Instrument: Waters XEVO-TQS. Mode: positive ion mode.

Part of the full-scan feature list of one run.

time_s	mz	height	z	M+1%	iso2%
19	246.944	5.3e6	-	-	-
19	401.836	4.2e6	-	-	-
22	151.704	4.3e6	-	-	-
28	227.806	5.1e6	-	-	-
28	346.920	4.9e6	-	-	-
28	286.883	4.3e6	-	-	-
32	182.939	4.6e6	-	-	-
35	225.502	5.1e6	-	-	-
35	184.795	4.5e6	-	-	-
35	275.938	3.9e6	-	-	-
38	190.939	6.8e6	-	-	-
41	361.449	5.3e6	-	-	-
44	314.021	5.6e6	-	-	-
44	154.008	5.0e6	-	-	-
44	180.506	4.9e6	-	-	-
44	165.721	4.7e6	-	-	-
44	165.145	4.7e6	-	-	-
44	305.444	4.6e6	-	-	-
44	164.889	4.4e6	-	-	-
47	154.584	5.1e6	-	-	-
47	279.650	4.7e6	-	-	-
47	228.830	4.4e6	-	-	-
51	147.032	8.7e6	-	-	-
51	146.712	7.7e6	-	-	-
51	147.096	7.1e6	-	-	-
51	224.030	4.2e6	-	-	-
54	295.012	5.7e6	-	-	-
54	334.375	5.1e6	-	-	-
54	295.140	4.8e6	-	-	-
57	296.996	5.5e6	-	-	-
63	216.989	6.3e6	-	-	-
63	217.117	6.2e6	-	-	-
66	227.102	8.1e6	-	-	-
66	314.917	7.6e6	-	-	-
66	312.677	6.5e6	-	-	-
66	315.109	5.8e6	-	-	-
66	313.829	5.7e6	-	-	-
66	264.993	5.6e6	-	-	-
66	336.551	5.1e6	-	-	-
66	262.881	4.9e6	-	-	-
66	278.498	4.8e6	-	-	-
66	216.797	4.5e6	-	-	-
70	229.086	6.8e6	-	-	-
70	312.485	6.6e6	-	-	-
70	229.022	6.5e6	-	-	-
70	201.116	5.1e6	-	-	-
70	223.902	5.0e6	-	-	-
70	125.846	4.9e6	-	-	-
70	97.876	4.4e6	-	-	-
73	331.110	6.2e6	-	-	-
73	303.588	6.2e6	-	-	-
73	330.790	6.0e6	-	-	-
73	200.860	5.7e6	-	-	-
73	166.681	5.4e6	-	-	-
73	363.689	5.3e6	-	-	-
73	201.052	5.2e6	-	-	-
76	368.041	6.3e6	-	-	-
76	125.974	6.2e6	-	-	-
76	350.824	6.0e6	-	-	-
79	165.977	8.7e6	-	-	-
79	166.873	6.5e6	-	-	-
82	281.122	8.4e6	-	-	-
82	280.930	6.1e6	-	-	-
85	178.714	8.7e6	-	-	-
85	179.098	8.6e6	-	-	-
85	178.778	8.0e6	-	-	-
85	179.034	7.5e6	-	-	-
89	130.262	6.4e6	-	-	-
89	145.240	5.0e6	-	-	-
89	230.814	4.4e6	-	-	-
92	138.711	8.5e6	-	-	-
92	138.647	7.7e6	-	-	-
92	287.971	7.6e6	-	-	-
92	198.556	7.3e6	-	-	-
92	288.099	6.9e6	-	-	-
92	164.697	6.9e6	-	-	-
92	164.761	6.6e6	-	-	-
92	287.651	6.4e6	-	-	-
92	358.825	6.3e6	-	-	-
92	59.345	6.1e6	-	-	-
92	130.070	6.0e6	-	-	-
92	139.415	5.9e6	-	-	-
92	288.867	5.7e6	-	-	-
92	165.209	5.5e6	-	-	-
92	165.145	5.4e6	-	-	-
92	290.019	5.2e6	-	-	-
92	289.059	4.8e6	-	-	-
92	288.931	4.8e6	-	-	-
92	386.027	4.8e6	-	-	-
95	350.056	3.5e6	-	-	-
95	231.007	3.4e6	-	-	-
101	170.778	4.9e6	-	-	-
108	354.152	4.6e6	-	-	-
108	126.742	3.9e6	-	-	-
111	146.712	6.1e6	-	-	-
111	127.062	5.7e6	-	-	-
111	162.713	3.3e6	-	-	-
114	154.584	5.4e6	-	-	-
114	246.752	3.7e6	-	-	-
117	154.968	7.3e6	-	-	-
117	165.657	4.7e6	-	-	-
117	155.288	4.5e6	-	-	-
117	195.036	4.4e6	-	-	-
117	353.960	4.4e6	-	-	-
120	155.032	7.6e6	-	-	-
120	228.254	5.6e6	-	-	-
120	191.131	5.4e6	-	-	-
120	207.005	4.1e6	-	-	-
120	146.136	3.7e6	-	-	-
123	154.712	8.7e6	-	-	-
123	146.648	5.6e6	-	-	-
123	232.863	4.7e6	-	-	-
123	206.941	4.6e6	-	-	-
123	162.841	4.0e6	-	-	-
127	170.714	4.8e6	-	-	-
127	232.927	4.7e6	-	-	-
127	279.330	4.6e6	-	-	-
127	126.230	4.1e6	-	-	-
130	276.130	4.5e6	-	-	-
130	60.049	4.5e6	-	-	-
130	296.996	4.0e6	-	-	-
130	297.060	3.9e6	-	-	-
133	312.997	8.7e6	-	-	-
133	154.648	7.1e6	-	-	-
133	138.071	5.8e6	-	-	-
133	279.842	4.8e6	-	-	-
133	246.688	4.7e6	-	-	-
133	194.972	4.4e6	-	-	-
136	217.181	7.5e6	-	-	-
136	279.970	6.7e6	-	-	-
136	280.034	5.6e6	-	-	-
136	147.096	5.6e6	-	-	-
136	216.733	5.4e6	-	-	-
136	314.149	5.2e6	-	-	-
136	191.003	4.6e6	-	-	-
136	280.162	4.5e6	-	-	-
139	275.234	8.6e6	-	-	-
139	295.012	7.2e6	-	-	-
139	191.067	6.6e6	-	-	-
139	275.298	6.2e6	-	-	-
139	228.062	6.2e6	-	-	-
139	313.893	5.0e6	-	-	-
139	126.870	5.0e6	-	-	-
142	312.805	7.4e6	-	-	-
142	155.160	7.0e6	-	-	-
142	155.224	6.9e6	-	-	-
142	349.992	6.9e6	-	-	-
142	349.800	6.8e6	-	-	-
142	313.829	6.0e6	-	-	-
142	164.889	5.9e6	-	-	-
142	227.934	5.9e6	-	-	-
142	278.050	4.7e6	-	-	-
146	312.933	8.4e6	-	-	-
146	350.056	8.3e6	-	-	-
146	294.948	8.2e6	-	-	-
146	216.861	7.4e6	-	-	-
146	349.928	7.3e6	-	-	-
146	312.421	7.3e6	-	-	-
146	313.061	7.2e6	-	-	-
146	346.856	7.2e6	-	-	-
146	274.530	7.0e6	-	-	-
146	185.115	6.9e6	-	-	-
146	315.045	6.8e6	-	-	-
146	164.761	6.8e6	-	-	-
146	350.184	6.8e6	-	-	-
146	126.038	6.4e6	-	-	-
146	280.098	6.3e6	-	-	-
146	184.923	6.0e6	-	-	-
146	333.671	5.7e6	-	-	-
149	243.103	8.6e6	-	-	-
149	242.783	8.2e6	-	-	-
149	242.975	7.9e6	-	-	-
149	243.231	7.5e6	-	-	-
149	331.110	7.3e6	-	-	-
149	312.869	7.2e6	-	-	-
149	165.017	7.0e6	-	-	-
149	165.081	7.0e6	-	-	-
149	199.324	6.9e6	-	-	-
149	337.895	6.6e6	-	-	-
149	337.959	6.6e6	-	-	-
149	148.696	6.5e6	-	-	-
149	350.824	6.2e6	-	-	-
149	261.025	6.2e6	-	-	-
149	333.799	6.1e6	-	-	-
149	363.625	6.1e6	-	-	-
149	56.016	5.9e6	-	-	-
149	351.016	5.9e6	-	-	-
149	364.201	5.8e6	-	-	-
149	164.697	5.7e6	-	-	-
149	337.831	5.5e6	-	-	-
152	243.039	8.7e6	-	-	-
152	337.127	8.6e6	-	-	-
152	260.769	8.6e6	-	-	-
152	140.311	8.6e6	-	-	-
152	280.802	8.3e6	-	-	-
152	358.889	8.3e6	-	-	-
152	281.058	8.0e6	-	-	-
152	287.779	7.9e6	-	-	-
152	98.068	7.8e6	-	-	-
152	314.981	7.8e6	-	-	-
152	330.790	7.7e6	-	-	-
152	330.854	7.7e6	-	-	-
152	247.968	7.6e6	-	-	-
152	264.673	7.5e6	-	-	-
152	359.209	7.5e6	-	-	-
152	358.761	7.5e6	-	-	-
152	331.047	7.5e6	-	-	-
152	336.615	7.4e6	-	-	-
152	281.122	7.4e6	-	-	-
152	338.151	7.4e6	-	-	-
152	98.132	7.3e6	-	-	-
152	338.087	7.3e6	-	-	-
152	334.119	7.3e6	-	-	-
152	331.239	7.2e6	-	-	-
152	374.826	7.1e6	-	-	-
152	315.173	7.0e6	-	-	-
152	314.725	7.0e6	-	-	-
152	315.109	6.9e6	-	-	-
152	385.067	6.9e6	-	-	-
152	242.655	6.8e6	-	-	-
152	287.075	6.7e6	-	-	-
152	182.811	6.5e6	-	-	-
152	289.891	6.4e6	-	-	-
152	363.753	6.4e6	-	-	-
152	97.876	6.3e6	-	-	-
152	230.814	6.1e6	-	-	-
152	262.945	6.1e6	-	-	-
152	164.953	6.1e6	-	-	-
152	346.984	6.1e6	-	-	-
152	338.023	6.1e6	-	-	-
152	374.698	6.0e6	-	-	-
152	247.840	6.0e6	-	-	-
152	230.942	5.9e6	-	-	-
152	384.683	5.8e6	-	-	-
155	330.727	8.6e6	-	-	-
155	216.797	8.6e6	-	-	-
155	363.881	8.5e6	-	-	-
155	287.011	8.3e6	-	-	-
155	287.971	8.2e6	-	-	-
155	264.609	8.2e6	-	-	-
155	287.907	8.1e6	-	-	-
155	242.847	8.0e6	-	-	-
155	359.145	8.0e6	-	-	-
155	330.598	8.0e6	-	-	-
155	345.512	7.9e6	-	-	-
155	243.167	7.8e6	-	-	-
155	98.004	7.8e6	-	-	-
155	385.643	7.8e6	-	-	-
155	314.789	7.8e6	-	-	-
155	223.902	7.7e6	-	-	-
155	358.633	7.7e6	-	-	-
155	330.982	7.6e6	-	-	-
155	364.073	7.6e6	-	-	-
155	200.988	7.6e6	-	-	-
155	336.551	7.6e6	-	-	-
155	281.187	7.5e6	-	-	-
155	260.961	7.5e6	-	-	-
155	363.945	7.4e6	-	-	-
155	247.904	7.4e6	-	-	-
155	200.796	7.4e6	-	-	-
155	314.661	7.3e6	-	-	-
155	181.339	7.2e6	-	-	-
155	302.052	7.1e6	-	-	-
155	224.030	7.1e6	-	-	-
155	306.789	7.0e6	-	-	-
155	374.954	7.0e6	-	-	-
155	260.897	6.9e6	-	-	-
155	363.561	6.8e6	-	-	-
155	329.894	6.8e6	-	-	-
155	374.762	6.8e6	-	-	-
155	125.270	6.8e6	-	-	-
155	245.856	6.6e6	-	-	-
155	385.515	6.6e6	-	-	-
155	434.863	6.5e6	-	-	-
155	164.825	6.5e6	-	-	-
155	358.697	6.4e6	-	-	-
155	375.018	6.4e6	-	-	-
155	182.939	6.3e6	-	-	-
155	384.811	6.3e6	-	-	-
155	286.627	6.3e6	-	-	-
155	184.987	6.1e6	-	-	-
155	228.190	6.0e6	-	-	-
155	346.344	6.0e6	-	-	-
155	363.689	6.0e6	-	-	-
155	436.911	6.0e6	-	-	-
155	287.139	5.9e6	-	-	-
155	185.179	5.8e6	-	-	-
155	130.198	5.8e6	-	-	-
155	163.993	5.8e6	-	-	-
155	248.032	5.6e6	-	-	-
155	358.569	5.6e6	-	-	-
155	230.878	5.5e6	-	-	-
155	166.937	5.5e6	-	-	-
155	130.070	5.4e6	-	-	-
155	245.984	5.2e6	-	-	-
158	385.707	8.6e6	-	-	-
158	314.853	8.5e6	-	-	-
158	287.715	8.3e6	-	-	-
158	385.771	8.2e6	-	-	-
158	401.900	8.2e6	-	-	-
158	200.860	8.2e6	-	-	-
158	346.280	8.1e6	-	-	-
158	280.674	7.9e6	-	-	-
158	385.899	7.9e6	-	-	-
158	402.028	7.9e6	-	-	-
158	358.825	7.8e6	-	-	-
158	138.583	7.8e6	-	-	-
158	180.442	7.8e6	-	-	-
158	386.155	7.8e6	-	-	-
158	385.835	7.7e6	-	-	-
158	331.174	7.7e6	-	-	-
158	265.249	7.4e6	-	-	-
158	97.812	7.4e6	-	-	-
158	289.059	7.3e6	-	-	-
158	288.995	7.3e6	-	-	-
158	248.160	7.3e6	-	-	-
158	401.964	7.3e6	-	-	-
158	216.925	7.3e6	-	-	-
158	231.007	7.2e6	-	-	-
158	401.708	7.1e6	-	-	-
158	286.819	7.1e6	-	-	-
158	330.662	7.1e6	-	-	-
158	201.052	7.1e6	-	-	-
158	302.884	6.9e6	-	-	-
158	337.255	6.9e6	-	-	-
158	217.245	6.8e6	-	-	-
158	184.859	6.7e6	-	-	-
158	288.099	6.7e6	-	-	-
158	182.875	6.7e6	-	-	-
158	329.958	6.7e6	-	-	-
158	280.738	6.6e6	-	-	-
158	385.003	6.5e6	-	-	-
158	165.145	6.4e6	-	-	-
158	200.732	6.4e6	-	-	-
158	288.739	6.2e6	-	-	-
158	286.883	6.2e6	-	-	-
158	216.733	6.1e6	-	-	-
158	289.123	6.1e6	-	-	-
158	375.082	6.0e6	-	-	-
158	247.776	5.8e6	-	-	-
158	401.580	5.7e6	-	-	-
158	313.957	5.5e6	-	-	-
161	314.917	8.7e6	-	-	-
161	386.091	8.5e6	-	-	-
161	216.989	8.4e6	-	-	-
161	385.963	8.3e6	-	-	-
161	359.017	8.3e6	-	-	-
161	358.953	8.2e6	-	-	-
161	280.866	8.0e6	-	-	-
161	401.836	7.7e6	-	-	-
161	288.867	7.6e6	-	-	-
161	288.803	7.4e6	-	-	-
161	288.163	7.0e6	-	-	-
161	260.833	7.0e6	-	-	-
161	401.772	6.9e6	-	-	-
161	231.070	6.6e6	-	-	-
161	402.092	6.6e6	-	-	-
161	286.947	6.0e6	-	-	-
165	246.496	7.2e6	-	-	-
171	368.169	8.7e6	-	-	-
171	368.297	7.9e6	-	-	-
171	361.705	5.4e6	-	-	-
171	60.049	4.0e6	-	-	-
174	55.824	3.5e6	-	-	-
174	338.215	3.4e6	-	-	-
174	374.186	3.1e6	-	-	-
174	338.279	3.1e6	-	-	-
174	335.143	2.3e6	-	-	-
177	334.631	5.4e6	-	-	-
177	179.290	4.4e6	-	-	-
177	422.382	4.2e6	-	-	-
177	212.189	3.8e6	-	-	-
177	306.469	3.4e6	-	-	-
177	125.142	3.4e6	-	-	-
177	374.058	3.2e6	-	-	-
177	363.817	2.3e6	-	-	-
180	348.264	7.3e6	-	-	-
180	347.880	7.1e6	-	-	-
180	348.200	6.9e6	-	-	-
180	347.752	6.8e6	-	-	-
180	348.072	6.6e6	-	-	-
180	348.328	6.5e6	-	-	-
180	347.816	6.3e6	-	-	-
180	348.008	6.2e6	-	-	-
180	347.944	6.0e6	-	-	-
180	348.136	5.5e6	-	-	-
180	361.897	4.1e6	-	-	-
180	422.446	3.5e6	-	-	-
180	367.017	3.3e6	-	-	-
180	59.857	3.2e6	-	-	-
180	423.022	3.0e6	-	-	-
180	228.062	2.5e6	-	-	-
180	91.027	2.2e6	-	-	-
184	362.281	5.5e6	-	-	-
184	148.824	4.5e6	-	-	-
184	348.392	4.3e6	-	-	-
184	148.632	4.2e6	-	-	-
184	55.952	3.6e6	-	-	-
184	331.495	2.8e6	-	-	-
187	178.138	8.5e6	-	-	-
